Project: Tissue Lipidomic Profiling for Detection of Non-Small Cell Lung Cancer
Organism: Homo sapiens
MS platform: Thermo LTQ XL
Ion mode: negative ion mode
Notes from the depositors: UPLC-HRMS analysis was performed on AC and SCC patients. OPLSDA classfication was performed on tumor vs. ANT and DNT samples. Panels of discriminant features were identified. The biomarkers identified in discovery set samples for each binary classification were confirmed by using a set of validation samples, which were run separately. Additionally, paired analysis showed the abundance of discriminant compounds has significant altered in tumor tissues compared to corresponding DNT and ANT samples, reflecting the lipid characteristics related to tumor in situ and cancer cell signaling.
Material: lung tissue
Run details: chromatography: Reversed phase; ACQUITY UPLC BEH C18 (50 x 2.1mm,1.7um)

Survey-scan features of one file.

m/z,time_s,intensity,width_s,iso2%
209.0092,567,4.5e4,15,-
368.2667,567,4.3e4,21,-
872.5670,567,3.5e4,21,-
875.4740,567,2.9e4,14,-
195.0495,567,2.8e4,20,-
598.5405,568,1.1e5,23,-
188.0201,568,6.5e4,12,-
221.1536,568,4.4e4,36,-
188.9406,568,4.4e4,10,-
122.0061,568,3.8e4,6,-
818.5320,570,1.9e5,24,-
132.8662,570,1.1e5,58,-
158.0808,570,6.0e4,37,-
505.3313,570,4.2e4,39,-
117.0176,570,3.6e4,8,-
750.4731,571,3.0e5,21,-
700.4642,571,1.1e5,24,-
235.9251,571,6.8e4,23,-
187.8879,571,6.6e4,25,-
187.6372,572,1.3e5,21,-
175.0247,572,4.5e4,36,-
817.6139,573,4.9e5,44,-
133.9980,573,4.1e5,5,-
823.5700,573,9.5e4,13,-
757.5568,573,6.3e4,30,-
327.2533,573,5.5e4,21,-
175.1330,573,5.4e4,15,-
112.0024,573,4.2e4,56,-
311.2013,573,3.6e4,14,-
824.5779,574,1.1e5,10,-
891.6792,574,9.8e4,17,-
829.5944,574,9.7e4,10,-
367.2633,574,9.0e4,36,-
877.5803,574,8.4e4,25,-
878.5873,574,7.6e4,22,-
915.5934,574,6.5e4,30,-
599.5444,574,5.0e4,21,-
859.5333,574,4.8e4,52,-
893.6472,574,4.6e4,9,-
532.9243,574,3.9e4,28,-
822.5328,574,3.7e4,23,-
194.0194,574,3.3e4,14,-
303.2323,575,7.5e4,81,-
423.3259,575,6.0e4,19,-
769.5032,575,4.6e4,54,-
864.6092,575,4.3e4,24,-
152.0337,575,3.9e4,16,-
744.5164,575,3.6e4,20,-
180.0041,575,3.0e4,13,-
128.0337,577,6.7e4,51,-
134.8931,577,4.5e4,20,-
764.5204,577,4.2e4,9,-
573.4835,577,4.2e4,20,-
782.5652,577,4.0e4,17,-
121.0391,577,2.9e4,23,-
792.5798,578,1.2e5,17,-
265.1471,578,7.9e4,23,-
1124.7305,578,6.8e4,19,-
173.0080,578,5.9e4,42,-
237.0255,578,5.2e4,32,-
777.9564,578,5.2e4,15,-
116.0336,578,4.5e4,20,-
185.0806,578,4.3e4,46,-
715.5089,578,3.9e4,14,-
719.4857,578,3.8e4,35,-
698.9105,578,3.6e4,23,-
904.6174,579,3.0e5,14,-
763.5709,579,6.0e4,8,-
229.9361,579,3.2e4,12,-
157.0855,579,3.1e4,10,-
193.0142,579,2.8e4,10,-
849.5848,580,1.7e5,17,-
756.5528,580,1.0e5,19,-
796.9567,580,6.1e4,24,-
819.6253,580,4.7e4,8,-
127.0132,580,3.4e4,5,-
223.0097,580,3.4e4,8,-
181.0702,580,2.7e4,5,-
133.9980,581,4.1e5,7,-
776.9528,581,2.4e5,25,-
143.0698,581,5.7e4,6,-
1125.7348,581,4.4e4,12,-
159.0014,581,3.7e4,21,-
911.5627,581,3.4e4,12,-
131.0698,581,3.1e4,7,-
905.6212,582,1.6e5,15,-
163.0135,583,4.4e4,36,-
759.5184,583,3.7e4,12,-
313.2379,583,3.6e4,6,-
166.0142,583,3.2e4,12,-
676.5266,585,1.3e5,24,-
777.4587,585,1.3e5,16,-
764.4472,585,7.2e4,20,-
1176.7629,585,6.1e4,22,-
255.2321,585,5.5e4,38,-
135.9694,585,4.5e4,37,-
601.5153,586,4.1e5,19,-
763.5429,586,1.5e5,25,-
603.5118,586,1.3e5,31,-
868.6417,586,1.1e5,17,-
140.0239,586,4.2e4,23,-
749.5732,586,3.5e4,10,-
918.6600,586,2.8e4,10,-
1157.2484,587,9.2e4,24,-
281.2477,587,5.3e4,65,-
883.5318,587,5.0e4,9,-
137.0341,587,3.0e4,9,-
133.9980,588,5.2e5,9,-
313.0777,588,2.5e5,22,-
564.5343,588,1.8e5,19,-
240.0580,588,8.2e4,23,-
692.4463,588,4.7e4,12,-
131.0333,588,4.6e4,87,-
169.0856,588,3.6e4,52,-
177.0181,588,3.3e4,12,-
783.9475,588,3.0e4,13,-
667.0619,588,2.8e4,12,-
762.9426,589,4.6e5,19,-
602.5080,589,3.8e5,25,-
809.5992,589,3.7e5,24,-
1177.7653,589,6.9e4,13,-
806.5117,589,6.9e4,20,-
139.0133,589,4.3e4,28,-
122.0343,589,3.5e4,8,-
150.0076,589,3.4e4,17,-
116.9269,589,2.9e4,15,-
166.0426,589,2.7e4,6,-
1156.7462,590,8.0e4,15,-
166.0390,590,7.1e4,13,-
228.0152,590,4.6e4,10,-
223.1329,590,3.3e4,9,-
746.5678,592,1.3e5,20,-
829.5821,592,1.1e5,25,-
1143.7378,592,7.6e4,14,-
565.5374,592,7.3e4,22,-
157.0494,592,5.1e4,12,-
1158.2526,592,4.6e4,7,-
739.5107,592,4.0e4,10,-
703.5429,593,5.0e5,39,-
149.0080,593,3.1e5,19,-
874.5783,593,1.1e5,29,-
241.0556,593,9.9e4,15,-
297.0463,593,7.3e4,15,-
681.5382,593,6.3e4,10,-
796.5605,593,5.1e4,9,-
604.5140,593,5.1e4,6,-
810.5632,593,4.0e4,61,-
133.0391,593,3.7e4,13,-
201.6491,593,3.1e4,13,-
1155.7660,593,3.1e4,8,-
314.0775,594,5.3e4,19,-
107.0234,594,4.8e4,16,-
145.0140,594,3.9e4,34,-
224.0267,595,1.3e5,16,-
666.0583,595,5.2e4,6,-
765.5270,595,4.2e4,8,-
118.9909,595,2.6e4,14,-
680.5344,596,2.1e5,24,-
755.5671,596,1.1e5,21,-
823.5816,596,5.3e4,24,-
269.2115,596,5.2e4,25,-
127.0133,596,3.3e4,12,-
240.9993,596,2.7e4,8,-
743.6033,597,1.6e5,9,-
1170.2574,597,1.1e5,5,-
651.5002,597,9.5e4,13,-
225.0241,597,8.3e4,24,-
1157.7507,597,7.4e4,25,-
176.9608,597,4.2e4,23,-
167.0359,597,3.6e4,19,-
879.6023,597,3.0e4,8,-
163.0247,597,2.9e4,9,-
133.0126,598,1.8e5,22,-
832.5234,598,1.2e5,21,-
706.5508,598,7.0e4,19,-
871.6158,598,5.9e4,10,-
867.5927,600,1.4e5,71,-
900.5928,600,1.1e5,33,-
832.5390,600,8.0e4,19,-
908.6367,600,6.1e4,36,-
387.0968,600,5.6e4,16,-
763.5718,600,5.2e4,10,-
163.0217,600,4.8e4,29,-
748.5721,600,4.7e4,20,-
186.0295,600,3.5e4,13,-
773.5909,600,3.5e4,5,-
122.0336,600,3.1e4,7,-
193.0144,600,3.1e4,8,-
208.1531,601,4.1e4,25,-
131.0698,601,2.9e4,14,-
764.5220,602,4.5e4,31,-
137.0341,602,3.1e4,20,-
130.0493,602,2.9e4,7,-
213.9161,602,2.8e4,15,-
795.6379,603,1.7e5,7,-
833.5259,603,7.3e4,27,-
923.6470,603,7.2e4,47,-
845.6318,603,4.8e4,19,-
786.5646,603,4.7e4,39,-
169.0856,603,3.7e4,9,-
230.0196,603,3.0e4,46,-
704.5440,604,5.2e5,31,-
730.5627,604,2.9e5,35,13
653.5463,604,2.5e5,34,11
906.6099,604,6.8e4,22,-
820.5873,604,5.7e4,43,-
155.0347,604,5.4e4,52,-
1169.7562,604,4.8e4,8,-
109.0027,604,3.4e4,21,-
163.9975,604,2.7e4,10,-
772.5856,605,1.5e5,27,-
135.0014,605,5.1e4,21,-
962.6790,605,4.6e4,9,-
184.0249,605,3.4e4,35,-
735.5531,605,3.2e4,17,-
215.1277,605,3.2e4,17,-
178.0244,605,2.8e4,14,-
194.0095,607,6.3e4,31,-
115.0384,607,4.7e4,17,-
197.0091,607,4.2e4,86,-
171.0298,607,3.9e4,15,-
532.9247,607,3.6e4,5,-
626.5268,608,2.0e5,34,-
1015.7123,608,1.5e5,20,-
901.5976,608,7.2e4,25,-
821.5321,608,5.0e4,21,-
201.1120,608,4.1e4,53,-
149.9752,608,3.4e4,6,-
652.5431,609,1.4e5,33,-
822.5770,609,7.4e4,25,-
283.2635,609,4.5e4,26,-
215.9927,609,3.6e4,28,-
871.6157,610,4.0e4,21,-
159.0015,610,3.9e4,158,-
800.5472,610,3.5e4,6,-
883.5317,610,3.1e4,17,-
1014.7085,611,2.2e5,22,-
856.6063,611,1.5e5,33,-
769.6213,612,5.5e4,34,-
861.6298,612,3.9e4,26,-
126.0180,612,3.9e4,106,-
916.6064,612,3.7e4,19,-
204.9879,612,3.5e4,30,-
163.0385,612,3.2e4,13,-
691.5973,612,2.9e4,16,-
215.0196,614,5.4e4,100,-
127.9722,614,3.8e4,102,-
172.0139,614,2.9e4,6,-
850.5918,615,3.9e4,13,-
158.0808,615,3.7e4,140,-
1170.7598,615,2.7e4,9,-
756.5754,616,3.8e5,35,-
679.5616,616,1.9e5,39,18
792.5792,616,8.7e4,23,-
327.2533,616,4.9e4,102,-
240.0154,616,3.5e4,12,-
715.5121,616,3.2e4,12,-
667.0622,616,2.7e4,14,-
249.9773,617,2.3e5,5,-
235.9251,617,1.9e5,3,-
705.5778,617,1.5e5,39,-
122.0061,617,4.1e4,154,-
180.9720,617,4.1e4,53,-
876.5956,617,3.7e4,17,-
136.9977,618,1.7e5,52,-
125.0228,618,3.7e4,79,-
862.6067,618,3.6e4,20,-
827.5663,618,3.5e4,14,-
166.0139,618,3.0e4,23,-
127.0384,618,2.9e4,11,-
894.6585,618,2.8e4,20,-
186.0126,618,2.7e4,15,-
890.5890,619,1.4e5,21,-
573.4837,619,5.0e4,35,-
271.2272,619,4.7e4,192,-
793.5805,619,4.6e4,15,-
207.0035,619,3.3e4,43,-
861.6691,619,3.2e4,12,-
678.5573,621,2.1e5,36,-
873.6680,621,3.8e4,18,-
179.0448,621,3.4e4,27,-
757.5789,622,1.8e5,37,-
161.0442,622,5.3e4,66,-
123.0183,622,2.8e4,9,-
764.5828,623,1.7e5,23,-
766.5718,624,8.0e4,34,-
117.0177,624,3.8e4,66,-
881.6741,625,1.1e5,39,-
163.0215,625,3.8e4,12,-
224.0266,625,3.3e4,16,-
814.5950,625,3.1e4,12,-
188.9929,625,3.0e4,20,-
765.5865,626,1.1e5,22,-
195.0034,626,2.9e4,14,-
845.6327,628,2.9e4,14,-
767.6062,629,4.7e4,16,-
195.0497,629,3.6e4,28,-
884.6367,631,9.1e4,47,-
626.5491,631,6.3e4,18,-
821.6119,631,4.6e4,8,-
118.9909,631,3.8e4,96,-
189.0069,631,3.3e4,22,-
891.6786,632,9.0e4,25,-
215.0193,632,5.5e4,13,-
170.0094,632,3.8e4,53,-
782.5679,632,3.7e4,16,-
122.0344,632,2.8e4,5,-
677.5444,633,2.5e5,18,-
599.5271,633,6.5e4,18,-
882.6774,633,6.5e4,39,-
671.4652,633,3.5e4,26,-
137.0341,633,3.4e4,45,-
768.6097,633,3.1e4,13,-
204.9990,633,3.0e4,12,-
169.0502,633,3.0e4,25,-
223.1329,633,2.9e4,13,-
865.5777,635,5.2e5,29,-
891.5953,635,1.7e5,46,-
112.9976,635,3.8e4,71,-
763.5682,635,3.5e4,21,-
883.5301,635,2.8e4,5,-
158.9770,635,2.7e4,29,-
856.6062,636,1.0e5,65,-
227.0200,636,6.5e4,45,-
888.6239,636,5.6e4,40,-
225.0117,636,4.4e4,41,-
743.6061,636,3.5e4,11,-
109.0027,636,2.7e4,21,-
126.9688,637,4.6e5,22,-
820.6109,637,8.3e4,20,-
918.6601,637,4.4e4,15,-
688.5273,638,6.1e4,26,-
846.6243,638,3.9e4,18,-
737.5310,638,3.0e4,21,-
894.6584,639,3.2e4,28,-
800.6238,641,1.9e5,27,-
821.5856,641,1.7e5,23,-
138.0082,641,4.2e4,32,-
313.2378,641,3.4e4,115,-
859.5356,642,3.2e4,20,-
120.0187,642,2.8e4,27,-
194.0194,643,2.9e4,33,-
692.5441,643,2.7e4,13,-
820.5827,644,2.6e5,29,-
801.6267,644,1.1e5,21,-
699.4952,644,4.0e4,46,-
604.5244,644,3.5e4,36,-
207.0499,644,2.8e4,16,-
123.0184,644,2.8e4,13,-
150.9900,645,3.0e4,31,-
186.0295,645,2.9e4,19,-
612.5563,646,4.7e5,31,-
129.0177,646,6.5e4,162,-
127.9973,646,3.6e4,29,-
680.5415,648,1.7e5,16,-
614.5622,648,5.2e4,22,-
186.1398,648,5.1e4,25,-
647.4648,648,3.5e4,42,-
169.0856,648,3.4e4,49,-
160.0502,648,2.9e4,24,-
630.5495,649,4.2e4,25,-
920.6430,649,3.6e4,19,-
145.0855,649,3.3e4,14,-
226.0358,649,3.0e4,8,-
221.0304,649,2.7e4,19,-
868.6435,650,2.5e5,25,-
744.4845,650,1.2e5,22,-
853.6610,650,1.0e5,23,-
150.0011,650,3.7e4,155,-
532.9242,650,3.1e4,36,-
741.5607,650,3.1e4,22,-
106.0394,650,2.9e4,5,-
858.5505,650,2.8e4,7,-
613.5597,651,2.1e5,23,-
184.0139,651,4.7e4,136,-
171.0298,651,2.6e4,29,-
136.9977,652,1.8e5,34,-
201.9882,652,5.5e4,18,-
944.6730,652,3.8e4,22,-
852.6548,653,1.5e5,29,-
146.9371,653,3.3e4,11,-
769.9503,655,1.1e5,22,-
629.5472,655,1.0e5,46,-
602.5289,655,9.9e4,19,-
192.0218,655,5.4e4,51,-
826.6406,655,5.2e4,47,-
854.6612,655,3.2e4,25,-
243.0151,655,2.8e4,8,-
187.9405,656,4.0e5,23,-
892.6036,656,1.2e5,88,-
232.9305,656,7.7e4,11,-
234.0146,656,4.6e4,143,-
818.6186,656,3.5e4,27,-
144.0650,656,2.9e4,48,-
197.0091,657,3.9e4,32,-
188.9406,657,3.0e4,32,-
910.6542,657,2.9e4,35,-
193.0857,657,2.9e4,16,-
893.6472,658,3.6e4,33,-
143.0346,658,3.0e4,7,-
